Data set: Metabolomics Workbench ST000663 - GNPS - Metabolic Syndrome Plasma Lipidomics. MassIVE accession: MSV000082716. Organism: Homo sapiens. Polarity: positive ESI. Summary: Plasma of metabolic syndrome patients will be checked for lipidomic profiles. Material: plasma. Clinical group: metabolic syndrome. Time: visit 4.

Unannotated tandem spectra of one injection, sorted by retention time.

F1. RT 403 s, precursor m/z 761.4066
124.9997	5
184.0730	100
185.0758	9

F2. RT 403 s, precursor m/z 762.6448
124.9996	5
184.0728	100
185.0757	49
186.0773	21
760.1329	9

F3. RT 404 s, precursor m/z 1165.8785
184.0726	10
760.5819	100
761.5858	42
768.5870	4
783.5695	3
786.5915	3
794.5875	5
810.6002	40
811.5977	22
1165.8666	7

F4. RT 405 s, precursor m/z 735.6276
184.0723	77
185.0750	18
186.0783	5
735.6213	100

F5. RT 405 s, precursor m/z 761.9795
86.0976	3
124.9999	8
184.0728	100
185.0756	38
759.1393	10

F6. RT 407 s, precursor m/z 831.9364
184.0726	43
185.0756	3
810.5952	100
811.5986	91

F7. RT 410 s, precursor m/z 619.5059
85.1095	1
243.0999	3
255.1080	1
283.1357	2
295.1639	2
297.1476	11
299.1635	4
311.1647	2
337.2175	2
341.2108	2
353.2108	11
395.2545	1
507.3960	4
563.4385	6
563.4666	2
591.4646	2
591.4835	1
591.5195	1
619.5057	100

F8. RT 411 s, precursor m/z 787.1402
86.0975	4
124.9999	9
184.0727	100
524.3683	3
784.0699	6

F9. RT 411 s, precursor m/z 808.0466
184.0726	50
185.0757	4
786.5974	99
787.6005	100
788.6046	14

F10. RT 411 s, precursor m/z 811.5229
124.9992	4
184.0727	100
185.0755	18
808.9870	5

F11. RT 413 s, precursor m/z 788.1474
86.0979	3
125.0000	7
184.0731	100
185.0760	27
785.0710	5

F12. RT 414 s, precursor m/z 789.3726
125.0001	5
184.0732	100
185.0762	28
186.0772	13
774.5964	6
786.5984	7

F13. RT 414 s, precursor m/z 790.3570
124.9990	5
184.0730	100
185.0757	35
186.0775	27
187.0805	4
774.5996	7
775.6043	16
776.6044	8
786.6010	17
787.6008	18
788.6082	7

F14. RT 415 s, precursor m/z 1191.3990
184.0729	6
786.5988	100
787.6017	12
808.5842	5
809.5876	5
810.5989	50
1191.3890	8

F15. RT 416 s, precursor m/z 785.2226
124.9999	3
184.0728	100
185.0768	10
782.1152	3

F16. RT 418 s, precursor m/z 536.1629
73.0478	3
147.0661	10
149.0443	12
221.0849	6
265.0199	4
281.0511	100
299.0609	20
326.9653	17
341.0172	14
415.0370	33
503.1064	32
519.1371	21
536.1628	81

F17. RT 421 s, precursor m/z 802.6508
184.0729	100
185.0776	9
186.0748	3
524.3782	3
603.5431	4
744.5868	30
774.5950	87
775.5988	55
786.5975	19
792.5976	6

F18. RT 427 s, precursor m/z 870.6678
184.0726	12
812.6132	100
870.6650	17

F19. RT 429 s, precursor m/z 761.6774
184.0741	100
185.0767	29
186.0783	9
743.6312	4

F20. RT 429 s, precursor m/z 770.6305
184.0738	100
502.3289	3
629.5482	85
768.1302	3

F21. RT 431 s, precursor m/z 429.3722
79.0674	1
122.0723	1
162.9474	5
163.1101	11
165.0893	5
165.0956	3
205.1207	8
222.0247	3
233.1496	2
236.2381	3
383.3317	11
390.2792	7
399.2911	4
399.3065	9
429.3679	100

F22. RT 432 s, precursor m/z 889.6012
163.1141	12
184.0712	16
219.1743	94
362.1701	36
363.1804	13
392.2888	11
524.2867	9
564.3489	11
580.3290	21
581.3494	9
686.3568	22
742.4189	16
743.4249	13
743.4622	40
771.6107	13
788.6072	93
799.4982	57
799.5192	100
802.6245	11
829.4786	11
872.6298	23
889.5964	89

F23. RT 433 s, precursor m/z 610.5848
59.0615	10
311.2591	17
312.2624	20
313.2624	12
337.2774	15
338.2796	12
339.2823	14
355.0696	12
573.4797	6
574.4975	13
575.4959	100
592.5533	6
592.5884	4
593.5024	34
610.5827	34

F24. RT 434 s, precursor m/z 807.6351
184.0717	7
185.0724	1
504.3437	3
506.3518	2
579.5297	2
624.5679	13
720.5466	1
748.5593	21
759.5502	1
759.6293	3
762.5889	1
785.6484	1
786.5797	1
788.6124	1
789.6191	1
805.0325	1
807.6256	100

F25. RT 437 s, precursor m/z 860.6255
146.9798	4
184.0754	30
377.2640	17
403.3502	12
405.2654	4
413.2411	5
413.2599	10
441.2831	30
655.5456	18
677.5464	100
773.6304	18
788.6003	6
788.6203	5
801.5358	90
801.6277	22
802.6207	7

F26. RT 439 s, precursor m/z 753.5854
203.1788	5
204.1821	3
269.2243	4
270.2302	3
294.3151	6
295.3187	5
307.2985	5
308.3020	5
361.2735	90
362.2766	100
392.2909	64
393.2947	56
467.3295	3
484.2809	7
485.2835	9
611.5372	7
612.5403	64
735.5482	8
751.1325	3

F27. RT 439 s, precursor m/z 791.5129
125.0004	4
184.0729	100
185.0763	31
186.0773	22
789.0703	3

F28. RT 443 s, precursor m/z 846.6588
184.0732	42
788.6126	100
829.2888	4

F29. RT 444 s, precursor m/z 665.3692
159.0878	5
215.0830	4
215.1427	9
297.1228	5
315.1401	15
417.1508	10
417.1711	11
511.1998	25
549.2452	8
567.2623	100
567.2969	3
623.3212	36
623.3504	15
665.3723	32

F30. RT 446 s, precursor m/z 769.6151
184.0721	5
185.0750	2
262.2513	2
311.2975	2
312.2919	2
495.3679	3
605.5553	3
610.5909	14
627.5179	1
628.5331	6
628.5981	35
708.5551	2
708.5825	2
751.5837	1
751.6176	2
769.6071	100

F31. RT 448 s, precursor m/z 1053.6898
211.1336	4
219.1737	24
369.2404	2
453.3002	3
582.3135	16
604.3002	2
660.3617	2
744.4186	6
752.4544	5
766.4147	2
800.4791	15
818.4841	2
822.4608	3
850.4581	3
878.5211	4
906.5186	8
934.5760	3
962.5815	15
980.5916	7
1018.6455	59
1036.6569	20
1053.6821	100

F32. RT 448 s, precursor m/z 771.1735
184.0744	100
611.6095	27
629.5308	19
629.5839	83

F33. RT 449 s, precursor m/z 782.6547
184.0730	100
236.2358	9
262.2510	8
264.2622	6
572.5702	5
584.5771	7
584.6098	4
586.5888	4
599.4905	5
602.5809	40
620.5990	4
641.5683	9
641.5909	6
723.4697	4
723.4991	4
764.6364	79
780.0590	6

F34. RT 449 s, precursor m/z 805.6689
184.0736	33
362.2793	3
388.2783	2
445.3206	2
590.5880	2
622.6129	3
664.5676	1
746.5851	3
746.6092	1
747.6218	3
776.1046	3
778.5480	1
788.6301	6
795.6322	3
796.6399	5
805.6723	100

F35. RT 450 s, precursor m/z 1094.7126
59.0628	2
606.6060	2
774.6642	3
792.6159	14
795.6091	3
800.6448	4
810.5715	4
810.6118	7
811.1129	13
811.1458	3
811.6282	4
811.6542	4
815.5975	1
836.6033	5
1094.7102	100

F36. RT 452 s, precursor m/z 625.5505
59.0638	32
625.5499	100

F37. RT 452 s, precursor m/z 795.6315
184.0731	2
612.5618	12
735.4836	1
736.5580	25
795.6276	100

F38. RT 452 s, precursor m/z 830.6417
184.0727	100
185.0787	6
770.6064	26
771.4811	3
772.6165	78
795.6523	5
821.6392	5
822.6533	4

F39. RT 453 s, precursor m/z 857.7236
184.0729	17
799.6615	100
857.7134	18

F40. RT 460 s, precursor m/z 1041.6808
219.1730	36
311.2374	3
384.1901	5
468.2585	7
495.2492	4
495.2686	7
551.3383	8
570.2967	5
602.3557	5
670.2607	4
670.2835	10
674.4169	6
726.3104	5
726.3415	7
782.3995	5
788.4603	7
788.4781	7
809.6349	5
825.5420	15
838.4459	7
892.6021	10
1041.6901	100

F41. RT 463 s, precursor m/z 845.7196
184.0730	27
787.5967	4
787.6660	100
828.6926	3
845.7117	12

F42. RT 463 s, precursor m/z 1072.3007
221.0783	1
223.0602	1
281.0507	4
297.0852	2
341.0156	5
355.0699	15
359.0311	1
369.1191	1
371.1006	13
429.0888	11
445.1203	11
503.1080	8
577.1181	3
651.1367	1
664.4496	1
814.6891	2
1021.2654	2
1037.2527	9
1037.3038	2
1037.3318	1
1068.8379	1
1072.3069	100

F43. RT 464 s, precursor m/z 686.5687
121.0976	2
123.1204	4
131.0902	7
159.1125	5
171.1159	2
187.1401	3
295.2298	4
311.2398	2
313.2575	6
337.2691	20
339.2912	46
355.0622	4
387.2835	37
389.3043	5
429.0807	4
430.0941	2
651.4769	5
651.5295	39
651.5615	6
669.5432	66
686.5642	100

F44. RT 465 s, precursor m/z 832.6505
184.0717	5
185.0742	2
355.0794	1
386.2758	1
390.3766	1
448.3397	1
517.8444	2
612.5997	3
630.6222	4
649.5190	1
652.6103	1
670.6392	4
766.5368	1
773.5066	2
774.5872	1
774.6268	16
774.6619	1
792.5739	1
803.1163	6
832.6536	100

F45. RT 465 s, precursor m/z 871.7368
184.0733	17
813.6808	100
871.7304	13

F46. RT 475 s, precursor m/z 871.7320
184.0726	15
811.6616	3
813.6814	100
871.7278	14

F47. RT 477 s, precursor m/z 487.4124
83.0868	5
151.0715	12
165.0912	45
177.0848	4
177.0961	4
179.0670	6
189.0824	2
189.0953	14
202.1198	2
203.1052	46
205.1255	13
231.1478	30
238.0987	5
263.1689	12
399.3599	12
427.3525	58
445.3613	22
487.4121	100

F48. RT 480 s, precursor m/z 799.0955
149.0245	29
167.0342	14
184.0729	89
264.2813	18
265.2751	9
278.2838	15
391.2812	100
465.3520	7
467.3743	17
525.4156	9
549.4951	9
600.6069	10
617.6004	13
618.6101	54
657.5584	8
737.5468	9
738.0605	15
763.6297	11
780.6492	44
780.6959	16
781.6041	13
799.0952	32

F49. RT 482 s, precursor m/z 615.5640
313.2709	8
314.2743	18
315.2802	22
316.2818	5
339.2866	5
340.2926	15
341.2929	22
342.2976	10
578.5242	4
579.5202	10
580.5234	100
598.5285	8
615.5575	32

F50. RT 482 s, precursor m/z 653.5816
59.0630	41
298.1562	2
355.2851	2
617.5970	5
618.5356	3
620.5089	40
620.5714	2
635.6157	7
636.4042	2
653.5760	100

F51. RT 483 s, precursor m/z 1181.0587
313.2604	11
313.2732	17
339.2897	26
369.3496	24
370.3508	8
551.5010	100
559.4910	13
569.4872	21
569.5201	15
577.5135	95
577.5515	9
585.4487	21
586.5318	51
595.5365	11
612.5517	76
617.4974	22
618.5175	7
639.5751	10
640.5621	8
802.6879	18
1163.7797	20
1181.0671	53

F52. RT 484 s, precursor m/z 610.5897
221.0836	24
224.1310	12
267.0021	49
281.0417	11
311.2526	7
313.2788	18
355.0717	100
370.3502	19
400.9802	13
415.0252	12
575.4990	24
593.4524	10
610.5947	15

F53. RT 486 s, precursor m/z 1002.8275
149.0238	14
167.0335	4
261.1479	4
279.1613	9
313.2730	7
339.2859	7
391.2833	100
408.3117	3
577.5161	80
595.5328	6
612.5532	52
984.7324	5
1002.8180	26

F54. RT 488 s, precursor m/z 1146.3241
281.0539	3
341.0241	2
355.0674	13
359.0275	2
371.1015	12
429.0890	12
445.1194	9
503.0987	3
519.1342	3
632.6422	2
805.6348	2
815.6887	1
834.6812	3
835.1655	10
835.1953	1
835.6674	25
836.1550	4
836.1830	8
1111.2758	9
1111.3274	5
1142.6410	2
1146.3239	100

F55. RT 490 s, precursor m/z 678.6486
59.0629	23
199.0850	2
262.2532	9
381.2913	3
407.3257	6
489.3858	5
602.6053	4
661.4394	19
661.4902	2
661.5414	11
678.6470	100

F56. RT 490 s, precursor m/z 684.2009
73.0483	1
207.0311	3
221.0858	5
225.0404	2
239.0954	1
267.0040	3
268.9706	1
281.0479	4
295.1036	3
341.0201	15
355.0694	13
359.0276	3
400.9915	4
415.0382	2
429.0846	28
445.1246	2
684.1997	100

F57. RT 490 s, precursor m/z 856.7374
59.0630	5
184.0738	34
184.1000	6
236.1769	2
264.2639	6
676.6361	18
694.6859	9
780.6562	38
797.5574	10
797.5742	3
798.6778	3
821.5923	24
856.7441	100

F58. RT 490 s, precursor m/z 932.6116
88.1140	3
219.1727	44
219.1937	4
311.1979	9
815.6827	4
820.4811	11
874.6600	16
876.5553	24
932.6078	100

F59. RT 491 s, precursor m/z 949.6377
199.0736	7
219.1722	34
255.1352	7
255.1485	2
311.2004	11
658.3759	2
764.4249	6
820.4814	9
876.5268	3
876.5644	24
889.5929	14
889.6249	34
889.6791	5
932.6229	30
949.6435	100

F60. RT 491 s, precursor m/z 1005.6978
199.0787	6
219.1744	36
255.1373	22
283.2819	5
306.2771	10
311.1987	36
367.2626	10
423.3277	5
566.3436	4
585.4909	3
764.4346	3
820.4609	4
820.4872	11
837.6511	4
837.6838	4
876.5333	12
876.5572	24
932.5847	4
932.6181	42
988.6799	22
988.7795	7
1005.6938	100

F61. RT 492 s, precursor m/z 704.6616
59.0632	59
184.0708	100
184.0808	27
356.0655	21
372.0968	5
589.5025	7
686.5612	7

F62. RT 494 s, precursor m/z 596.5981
256.2574	14
369.3503	27
484.3035	4
578.5818	100
596.5912	83

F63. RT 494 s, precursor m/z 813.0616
184.0740	100
185.0759	8
264.2721	6
265.2729	8
620.6392	4
632.6240	19
634.6423	12
650.6614	4
787.6478	11
794.6867	9
794.7139	7
